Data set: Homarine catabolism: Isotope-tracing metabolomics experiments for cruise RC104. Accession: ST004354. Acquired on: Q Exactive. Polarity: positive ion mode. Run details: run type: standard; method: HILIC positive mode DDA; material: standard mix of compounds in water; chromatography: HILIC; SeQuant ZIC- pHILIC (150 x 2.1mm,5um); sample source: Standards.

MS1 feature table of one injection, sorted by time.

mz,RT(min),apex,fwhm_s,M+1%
183.0337,13.72,1.1e4,73,-
121.9732,13.72,8.4e3,67,-
224.0367,13.72,7.5e3,43,-
199.1804,13.72,7.3e3,17,-
255.9623,13.75,1.4e4,89,-
517.8912,13.75,1.1e4,94,-
498.9148,13.75,1.0e4,46,-
468.9052,13.75,9.9e3,16,-
166.0734,13.75,8.6e3,115,-
81.5211,13.75,8.1e3,26,-
523.8956,13.77,1.4e4,46,-
558.9177,13.77,1.2e4,47,-
279.0013,13.77,1.1e4,81,-
418.9519,13.77,1.0e4,58,-
240.9856,13.77,1.0e4,26,-
301.9518,13.77,6.5e3,10,-
140.1263,13.77,6.5e3,11,-
208.1696,13.79,8.9e3,11,-
141.1135,13.79,7.8e3,26,-
129.1023,13.79,6.8e3,12,-
134.0964,13.79,6.8e3,7,-
160.0968,13.81,9.2e3,26,-
224.9874,13.81,9.0e3,25,-
230.2478,13.81,7.2e3,10,-
222.0241,13.84,1.4e4,91,-
159.0156,13.84,9.9e3,34,-
184.0374,13.84,7.8e3,61,-
147.0078,13.84,7.5e3,50,-
82.0531,13.84,6.5e3,22,-
157.9794,13.86,3.3e4,105,-
114.9556,13.86,1.6e4,106,-
390.9395,13.86,1.4e4,50,-
245.9685,13.86,1.1e4,61,-
483.0149,13.86,8.5e3,10,-
145.9855,13.86,8.4e3,35,-
95.0860,13.86,6.5e3,8,-
212.9384,13.88,1.7e4,88,-
344.9552,13.88,1.2e4,18,-
273.9396,13.88,8.6e3,53,-
161.9989,13.88,6.5e3,12,-
